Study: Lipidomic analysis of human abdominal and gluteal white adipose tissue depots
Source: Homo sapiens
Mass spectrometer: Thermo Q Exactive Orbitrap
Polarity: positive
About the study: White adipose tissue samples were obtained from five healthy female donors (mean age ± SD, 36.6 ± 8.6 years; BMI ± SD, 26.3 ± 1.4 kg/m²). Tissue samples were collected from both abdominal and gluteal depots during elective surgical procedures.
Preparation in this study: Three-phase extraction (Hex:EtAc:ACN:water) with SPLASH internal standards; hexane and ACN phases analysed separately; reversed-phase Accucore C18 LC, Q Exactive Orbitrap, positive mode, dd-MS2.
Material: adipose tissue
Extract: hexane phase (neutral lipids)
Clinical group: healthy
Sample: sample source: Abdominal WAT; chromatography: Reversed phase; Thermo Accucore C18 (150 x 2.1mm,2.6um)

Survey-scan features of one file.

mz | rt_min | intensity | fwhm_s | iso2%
327.0786 | 27.51 | 1.6e6 | 503 | -
369.1258 | 27.51 | 8.7e5 | 516 | -
344.2437 | 27.51 | 1.0e5 | 16 | -
736.6106 | 27.51 | 9.7e4 | 143 | -
532.3859 | 27.51 | 9.6e4 | 258 | -
388.2552 | 27.51 | 9.0e4 | 40 | -
866.7764 | 27.51 | 8.3e4 | 30 | -
1047.0073 | 27.56 | 6.4e5 | 14 | 28
273.1855 | 27.56 | 2.9e5 | 466 | -
1051.9623 | 27.56 | 2.4e5 | 11 | -
459.3032 | 27.56 | 1.1e5 | 193 | -
288.9558 | 27.56 | 1.0e5 | 43 | -
419.3164 | 27.60 | 7.7e5 | 505 | -
862.7506 | 27.60 | 1.6e5 | 352 | -
513.4203 | 27.60 | 1.2e5 | 385 | -
932.7937 | 27.60 | 1.2e5 | 56 | -
627.5406 | 27.60 | 1.0e5 | 14 | -
256.8213 | 27.60 | 8.2e4 | 22 | -
340.2937 | 27.65 | 1.2e5 | 363 | -
299.2223 | 27.65 | 1.1e5 | 267 | -
619.3534 | 27.65 | 1.1e5 | 102 | -
263.0821 | 27.65 | 1.1e5 | 233 | -
698.5942 | 27.65 | 9.1e4 | 40 | -
279.1597 | 27.69 | 1.7e6 | 503 | -
327.0087 | 27.69 | 1.6e6 | 503 | -
267.1725 | 27.69 | 2.0e5 | 479 | -
518.3705 | 27.69 | 9.4e4 | 118 | -
313.1440 | 27.74 | 1.5e6 | 505 | -
626.2371 | 27.74 | 1.6e5 | 439 | -
425.3657 | 27.74 | 1.4e5 | 409 | -
475.3109 | 27.74 | 1.1e5 | 59 | -
263.1648 | 27.74 | 1.0e5 | 86 | -
453.3991 | 27.74 | 9.1e4 | 43 | -
334.8374 | 27.74 | 9.1e4 | 38 | -
479.2629 | 27.74 | 8.5e4 | 21 | -
266.8502 | 27.74 | 7.4e4 | 29 | -
758.2231 | 27.78 | 2.5e5 | 563 | -
257.1905 | 27.78 | 1.7e5 | 495 | -
767.6970 | 27.78 | 8.7e4 | 43 | -
422.3272 | 27.83 | 2.1e5 | 309 | -
536.1669 | 27.83 | 1.8e5 | 409 | -
253.1804 | 27.83 | 1.5e5 | 460 | -
450.3588 | 27.83 | 1.2e5 | 67 | -
486.3799 | 27.83 | 9.9e4 | 196 | -
332.8405 | 27.83 | 9.7e4 | 144 | -
686.4404 | 27.83 | 9.4e4 | 27 | -
373.2956 | 27.83 | 9.2e4 | 35 | -
420.3333 | 27.83 | 9.2e4 | 78 | -
1101.0542 | 27.87 | 1.9e5 | 11 | -
401.2183 | 27.87 | 1.4e5 | 418 | -
637.5621 | 27.87 | 9.4e4 | 29 | -
416.3548 | 27.87 | 9.4e4 | 51 | -
329.2525 | 27.87 | 8.3e4 | 32 | -
402.8253 | 27.92 | 1.8e5 | 393 | -
672.7788 | 27.92 | 9.2e4 | 43 | -
363.1724 | 28.00 | 1.0e5 | 126 | -
272.2226 | 28.00 | 1.0e5 | 134 | -
284.9618 | 28.05 | 3.3e5 | 374 | -
1075.0385 | 28.05 | 2.2e5 | 11 | -
869.6987 | 28.05 | 1.0e5 | 51 | -
325.2379 | 28.05 | 9.3e4 | 29 | -
392.7962 | 28.05 | 8.9e4 | 51 | -
446.2758 | 28.09 | 1.4e6 | 590 | -
255.2324 | 28.09 | 2.9e5 | 516 | -
654.3332 | 28.09 | 2.6e5 | 519 | -
550.2190 | 28.09 | 9.3e4 | 69 | -
773.2756 | 28.14 | 9.0e4 | 27 | -
287.2420 | 28.18 | 9.6e4 | 64 | -
655.5716 | 28.23 | 9.7e4 | 72 | -
257.1368 | 28.23 | 8.0e4 | 16 | -
259.1910 | 28.27 | 1.6e5 | 492 | -
333.3006 | 28.27 | 1.0e5 | 233 | -
282.2798 | 28.27 | 8.8e4 | 21 | -
371.1019 | 28.27 | 8.8e4 | 45 | -
252.9977 | 28.31 | 2.3e5 | 466 | -
301.9009 | 28.36 | 1.1e5 | 399 | -
557.4462 | 28.36 | 9.0e4 | 32 | -
335.2576 | 28.36 | 7.9e4 | 13 | -
251.0473 | 28.40 | 7.9e5 | 500 | -
286.9588 | 28.40 | 3.3e5 | 444 | -
337.2357 | 28.40 | 1.2e5 | 32 | -
388.2551 | 28.40 | 9.4e4 | 85 | -
258.2070 | 28.40 | 9.0e4 | 16 | -
269.2481 | 28.45 | 1.6e5 | 492 | -
490.3757 | 28.45 | 1.1e5 | 131 | -
274.8819 | 28.49 | 1.2e5 | 347 | -
329.2525 | 28.49 | 1.0e5 | 45 | -
276.8789 | 28.49 | 8.1e4 | 21 | -
315.2536 | 28.54 | 1.4e5 | 431 | -
912.8064 | 28.54 | 8.7e4 | 32 | -
334.8375 | 28.54 | 8.4e4 | 19 | -
563.8228 | 28.58 | 1.3e5 | 377 | -
288.9559 | 28.58 | 1.1e5 | 223 | -
454.2939 | 28.58 | 9.0e4 | 61 | -
337.2165 | 28.62 | 1.0e5 | 88 | -
437.3467 | 28.67 | 9.9e4 | 53 | -
341.0944 | 28.76 | 7.4e4 | 30 | -
251.0007 | 28.80 | 3.1e5 | 471 | -
400.8283 | 28.80 | 2.0e5 | 363 | -
390.3224 | 28.80 | 1.1e5 | 248 | -
325.2378 | 28.80 | 8.5e4 | 19 | -
424.2035 | 28.85 | 9.9e4 | 147 | -
285.2987 | 28.85 | 9.1e4 | 114 | -
754.6550 | 28.85 | 8.4e4 | 45 | -
287.2420 | 28.90 | 1.0e5 | 66 | -
363.3113 | 28.90 | 8.7e4 | 64 | -
339.2535 | 28.90 | 7.9e4 | 21 | -
628.4996 | 28.94 | 1.2e5 | 355 | -
740.6400 | 28.94 | 1.1e5 | 197 | -
836.7350 | 28.94 | 8.4e4 | 43 | -
385.1787 | 28.94 | 7.2e4 | 27 | -
370.2958 | 28.98 | 1.6e5 | 509 | -
830.7301 | 28.98 | 1.0e5 | 29 | -
665.4621 | 29.07 | 9.8e4 | 51 | -
896.7202 | 29.07 | 8.6e4 | 24 | -
284.2954 | 29.12 | 4.3e5 | 540 | -
475.3108 | 29.12 | 1.0e5 | 128 | -
453.3991 | 29.12 | 9.4e4 | 77 | -
452.2350 | 29.16 | 1.2e5 | 91 | -
742.7631 | 29.16 | 9.3e4 | 37 | -
557.4465 | 29.16 | 8.9e4 | 21 | -
303.1585 | 29.16 | 8.7e4 | 103 | -
450.8967 | 29.21 | 9.2e4 | 19 | -
712.6095 | 29.25 | 1.1e5 | 262 | -
327.2172 | 29.25 | 9.8e4 | 96 | -
439.3831 | 29.29 | 1.6e5 | 471 | -
552.4117 | 29.29 | 9.9e4 | 133 | -
315.2729 | 29.29 | 8.6e4 | 56 | -
648.4639 | 29.29 | 7.9e4 | 19 | -
508.3861 | 29.34 | 9.6e4 | 29 | -
619.3532 | 29.34 | 9.2e4 | 56 | -
437.3466 | 29.38 | 9.3e4 | 21 | -
276.8790 | 29.38 | 7.9e4 | 45 | -
371.1019 | 29.43 | 9.4e4 | 56 | -
808.7465 | 29.43 | 7.9e4 | 21 | -
429.8443 | 29.47 | 1.2e5 | 310 | -
740.7660 | 29.47 | 8.7e4 | 24 | -
310.2386 | 29.47 | 8.7e4 | 53 | -
685.2051 | 29.51 | 2.3e5 | 513 | -
869.6999 | 29.51 | 1.0e5 | 34 | -
335.2572 | 29.51 | 8.8e4 | 34 | -
531.4096 | 29.51 | 8.5e4 | 42 | -
536.8037 | 29.56 | 1.8e5 | 349 | -
260.9495 | 29.56 | 9.1e4 | 93 | -
570.4381 | 29.56 | 8.9e4 | 26 | -
468.8161 | 29.65 | 1.6e5 | 371 | -
490.3755 | 29.69 | 9.7e4 | 138 | -
497.8320 | 29.69 | 9.7e4 | 128 | -
479.2629 | 29.69 | 9.3e4 | 101 | -
337.2166 | 29.74 | 8.1e4 | 72 | -
698.5943 | 29.78 | 9.5e4 | 104 | -
469.3940 | 29.91 | 1.4e5 | 423 | -
512.4169 | 29.96 | 4.1e5 | 587 | -
478.1794 | 29.96 | 9.6e4 | 162 | -
550.2191 | 29.96 | 9.5e4 | 61 | -
919.8152 | 30.04 | 9.5e4 | 152 | -
363.3112 | 30.04 | 8.3e4 | 69 | -
438.3799 | 30.09 | 5.2e5 | 619 | -
552.1982 | 30.09 | 1.2e5 | 396 | -
497.4255 | 30.09 | 1.0e5 | 261 | -
478.9282 | 30.09 | 7.9e4 | 19 | -
652.5531 | 30.13 | 9.6e4 | 232 | -
801.6958 | 30.13 | 8.6e4 | 27 | -
277.1288 | 30.18 | 2.3e5 | 535 | -
470.8130 | 30.18 | 1.5e5 | 344 | -
337.2356 | 30.18 | 1.3e5 | 228 | -
257.1366 | 30.18 | 9.4e4 | 19 | -
845.8012 | 30.18 | 9.3e4 | 42 | -
596.4379 | 30.18 | 9.2e4 | 27 | -
808.7467 | 30.18 | 8.8e4 | 42 | -
267.1587 | 30.22 | 1.1e5 | 327 | -
565.8200 | 30.22 | 9.1e4 | 32 | -
495.8351 | 30.26 | 1.5e5 | 407 | -
760.2223 | 30.26 | 1.4e5 | 418 | -
830.8094 | 30.26 | 1.0e5 | 19 | -
310.2386 | 30.26 | 9.6e4 | 16 | -
388.2552 | 30.26 | 9.5e4 | 45 | -
448.3513 | 30.26 | 9.5e4 | 69 | -
699.7975 | 30.31 | 9.7e4 | 215 | -
528.9132 | 30.40 | 8.7e4 | 19 | -
698.5937 | 30.44 | 8.2e4 | 32 | -
284.9107 | 30.49 | 2.3e5 | 458 | -
369.8885 | 30.49 | 2.2e5 | 460 | -
376.2702 | 30.49 | 1.6e5 | 431 | -
916.7966 | 30.49 | 1.5e5 | 420 | -
736.6106 | 30.49 | 9.0e4 | 66 | -
489.8771 | 30.49 | 8.6e4 | 19 | -
892.7956 | 30.53 | 3.4e5 | 516 | -
860.7733 | 30.53 | 1.1e5 | 50 | -
614.5679 | 30.53 | 9.9e4 | 64 | -
836.7346 | 30.53 | 9.1e4 | 42 | -
385.2355 | 30.57 | 1.6e5 | 404 | -
919.8154 | 30.57 | 1.1e5 | 56 | -
627.5405 | 30.57 | 1.0e5 | 223 | -
932.7938 | 30.57 | 1.0e5 | 40 | -
425.1353 | 30.57 | 9.5e4 | 48 | -
305.1735 | 30.57 | 8.6e4 | 45 | -
557.8647 | 30.57 | 8.4e4 | 42 | -
570.4378 | 30.62 | 1.1e5 | 77 | -
655.5718 | 30.62 | 9.8e4 | 82 | -
